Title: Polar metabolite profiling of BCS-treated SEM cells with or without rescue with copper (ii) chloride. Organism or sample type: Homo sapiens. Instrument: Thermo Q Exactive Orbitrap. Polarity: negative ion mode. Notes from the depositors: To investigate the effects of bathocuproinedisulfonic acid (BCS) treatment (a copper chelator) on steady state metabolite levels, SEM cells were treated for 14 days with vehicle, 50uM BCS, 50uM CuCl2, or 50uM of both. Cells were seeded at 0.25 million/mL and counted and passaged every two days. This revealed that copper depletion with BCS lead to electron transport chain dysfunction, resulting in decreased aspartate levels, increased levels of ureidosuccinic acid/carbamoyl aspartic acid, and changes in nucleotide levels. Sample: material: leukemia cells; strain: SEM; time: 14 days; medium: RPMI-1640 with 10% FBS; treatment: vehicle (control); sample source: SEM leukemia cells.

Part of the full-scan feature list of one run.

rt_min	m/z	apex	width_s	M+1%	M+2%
0.12	75.009	1.1e7	6	-	-
0.19	75.009	1.1e7	10	-	-
0.19	116.928	5.8e6	39	-	-
0.19	94.981	4.0e6	10	-	-
0.26	91.022	2.9e6	109	-	-
0.33	194.906	5.5e6	51	-	-
0.42	135.945	3.5e6	90	-	-
0.45	75.009	1.0e7	6	-	-
0.49	75.009	1.1e7	11	-	-
0.49	94.981	4.2e6	11	-	-
0.65	75.009	1.1e7	10	-	-
0.79	75.009	1.0e7	7	-	-
0.84	94.981	4.2e6	17	-	-
0.91	75.009	1.1e7	8	-	-
1.08	94.981	4.0e6	6	-	-
1.16	75.009	1.0e7	15	-	-
1.23	94.981	4.1e6	5	-	-
1.46	75.009	1.0e7	11	-	-
1.61	75.009	9.9e6	6	-	-
1.74	94.981	4.5e6	26	-	-
1.76	654.305	4.5e6	6	30	6
1.77	75.009	1.0e7	7	-	-
1.77	885.556	9.1e6	9	54	-
1.77	325.185	7.5e6	7	18	-
1.77	788.551	6.0e6	9	53	-
1.77	298.943	3.4e6	5	-	-
1.77	834.533	2.3e6	9	72	-
1.78	311.169	9.9e6	8	19	-
1.79	283.264	1.5e7	7	18	2
1.81	297.153	4.9e6	9	16	-
1.81	766.546	2.2e6	12	49	18
1.84	333.014	5.8e7	9	14	15
1.84	255.233	1.8e7	9	15	2
1.84	265.029	2.5e6	10	-	-
1.86	422.996	5.8e8	10	19	8
1.86	379.007	4.8e8	10	18	8
1.86	226.018	1.3e8	10	9	5
1.86	242.013	4.6e7	9	9	6
1.86	350.975	3.4e7	10	16	9
1.86	454.969	8.5e6	10	16	14
1.86	349.009	7.5e6	9	23	-
1.86	347.035	7.1e6	9	20	5
1.86	276.987	3.5e6	9	13	-
1.86	275.979	3.2e6	9	-	-
1.86	391.024	2.5e6	8	19	-
1.86	153.997	8.5e7	12	6	4
1.86	306.985	4.3e7	10	13	9
1.86	847.007	4.3e7	10	41	25
1.86	332.006	9.4e6	10	-	-
1.86	152.989	7.5e6	12	-	-
1.86	169.992	5.8e6	13	-	-
1.86	180.013	3.4e6	9	-	-
1.86	224.002	2.3e6	9	-	-
1.86	94.114	2.0e6	9	-	-
1.86	259.985	2.0e6	13	-	-
1.88	364.987	7.0e6	6	-	-
1.88	260.992	2.7e6	12	14	-
1.89	274.003	8.7e6	7	12	-
1.89	293.176	6.9e6	9	21	-
1.89	408.981	5.3e6	10	-	-
1.89	422.973	4.4e6	10	-	-
1.89	335.009	3.1e6	12	30	-
1.89	798.254	3.0e6	7	42	-
1.91	374.246	8.8e6	8	26	-
1.91	364.989	5.7e6	7	-	-
1.91	820.576	4.1e6	22	56	-
1.91	846.594	2.4e6	20	-	-
1.93	309.171	2.4e6	7	23	-
1.94	547.962	1.9e7	11	24	45
1.98	171.139	4.0e6	12	10	-
2.01	75.009	9.7e6	13	-	-
2.01	346.051	7.4e6	8	16	4
2.03	302.061	3.6e6	8	15	5
2.03	157.123	1.3e7	9	9	-
2.06	212.012	2.0e6	9	-	-
2.08	333.092	9.0e6	6	16	4
2.08	289.102	2.7e6	6	16	5
2.08	192.049	1.2e7	9	10	4
2.08	165.041	5.1e6	9	4	10
2.11	143.108	8.7e6	10	8	-
2.13	75.009	9.6e6	15	-	-
2.13	373.130	3.8e6	9	21	2
2.18	242.176	4.3e6	7	15	-
2.21	129.092	1.1e7	7	8	-
2.22	457.054	3.2e6	7	25	10
2.23	208.008	2.4e6	9	11	-
2.26	153.023	2.0e6	9	-	-
2.31	125.988	5.6e6	4	7	33
2.33	155.986	5.2e7	6	6	31
2.33	115.076	2.3e7	6	7	-
2.33	199.976	1.3e7	6	8	34
2.33	161.036	6.7e6	7	9	-
2.33	312.996	6.7e6	12	10	8
2.33	141.983	6.6e6	6	6	35
2.33	129.056	6.2e6	6	6	-
2.33	237.052	3.3e6	4	13	22
2.33	126.996	2.0e6	7	9	36
2.35	515.981	4.0e6	6	23	11
2.35	135.056	4.6e7	6	8	-
2.35	151.051	4.0e6	6	-	-
2.35	165.067	3.6e6	7	11	-
2.35	121.041	2.6e6	6	-	-
2.53	75.009	1.0e7	16	-	-
2.65	75.009	9.2e6	6	-	-
2.65	91.022	3.3e6	76	-	-
2.78	170.002	1.5e7	14	7	35
2.78	261.937	2.0e6	14	-	-
2.80	305.031	2.0e6	16	-	-
2.80	75.009	1.0e7	17	-	-
2.80	232.987	4.1e6	9	6	5
2.80	148.994	3.3e6	66	8	-
2.83	178.992	5.8e6	75	-	-
2.86	94.981	5.0e6	76	-	-
2.88	195.030	3.3e6	17	10	-
2.91	211.025	2.4e6	11	10	-
2.96	121.029	4.3e6	18	6	-
2.96	227.020	3.3e6	14	-	-
2.96	254.067	3.2e6	9	10	1
3.11	83.014	5.3e6	8	-	-
3.13	111.009	4.0e7	12	6	1
3.18	94.981	5.1e6	9	-	-
3.25	126.968	2.7e6	7	-	-
3.25	151.040	2.3e6	15	10	-
3.28	167.994	2.4e6	10	-	-
3.28	223.025	2.4e6	19	-	-
3.32	410.960	1.0e7	14	15	9
3.33	94.981	5.0e6	4	-	-
3.37	458.909	3.3e7	41	19	18
3.37	381.970	3.7e6	25	-	-
3.38	75.009	1.1e7	15	-	-
3.38	124.991	3.9e6	16	3	-
3.40	91.022	2.8e6	35	-	-
3.43	94.981	5.3e6	4	-	-
3.55	854.889	4.7e6	19	44	32
3.55	365.975	4.2e6	33	-	-
3.57	94.981	5.3e6	35	-	-
3.60	338.958	1.4e7	35	14	15
3.60	292.964	1.2e7	41	-	-
3.60	75.009	9.1e6	29	-	-
3.62	426.937	3.0e8	37	18	13
3.62	129.019	5.6e6	10	-	-
3.65	426.907	2.1e6	37	-	-
3.67	382.947	3.5e6	41	-	-
3.69	126.968	1.4e7	38	-	-
3.72	186.957	6.8e6	51	-	-
3.72	124.994	5.8e6	20	-	-
3.74	122.991	2.0e7	6	-	-
3.74	170.958	3.2e6	57	-	-
3.77	184.961	6.8e7	73	-	-
3.77	123.009	4.7e6	70	-	-
3.77	156.959	3.9e6	58	-	-
3.79	154.963	3.6e7	74	-	-
3.79	822.914	1.0e7	55	35	34
3.82	228.951	1.6e7	66	-	-
3.82	138.020	1.2e7	9	-	-
3.82	82.996	2.3e6	35	-	-
3.84	117.019	3.0e6	10	-	-
3.84	258.000	2.2e6	6	-	-
3.86	122.991	3.0e7	10	-	-
3.86	139.989	1.0e7	10	-	-
3.86	124.994	8.4e6	12	-	-
3.91	289.953	4.0e6	48	-	-
3.94	185.964	5.0e6	54	-	-
3.99	142.963	7.0e6	61	-	-
3.99	291.957	3.3e6	50	-	-
3.99	136.004	3.2e6	53	-	-
4.01	155.976	2.2e6	47	-	-
4.04	138.020	2.6e7	17	-	-
4.04	126.968	1.3e7	38	-	-
4.06	140.982	1.1e7	17	-	-
4.06	155.966	2.9e6	60	-	-
4.06	87.996	2.9e6	6	-	-
4.06	258.097	2.8e6	9	-	-
4.06	114.968	2.7e6	57	-	-
4.08	110.991	5.3e7	26	-	-
4.11	293.967	2.0e6	6	-	-
4.13	122.991	4.9e7	22	-	-
4.13	153.992	9.6e6	35	-	-
4.13	87.996	2.9e6	6	-	-
4.13	226.008	2.4e6	13	-	-
4.16	110.991	5.9e7	7	-	-
4.16	106.996	3.1e6	15	-	-
4.16	138.980	2.1e6	7	-	-
4.18	258.010	8.8e6	25	-	-
4.18	394.987	6.6e6	6	-	-
4.18	151.981	6.0e6	29	-	-
4.21	258.089	7.5e6	3	-	-
4.21	395.000	4.8e6	29	-	-
4.21	394.750	4.4e6	13	-	-
4.21	188.984	3.0e6	6	-	-
4.21	205.974	2.4e6	22	-	-
4.27	398.967	4.2e6	32	-	-
4.28	395.179	5.8e6	9	-	-
4.30	122.991	5.3e7	7	-	-
4.30	138.002	2.7e6	16	-	-
4.33	110.991	6.5e7	9	-	-
4.33	153.992	1.1e7	12	20	-
4.33	197.977	5.1e6	32	-	-
4.33	260.969	2.9e6	7	-	-
4.33	391.182	2.2e6	13	-	-
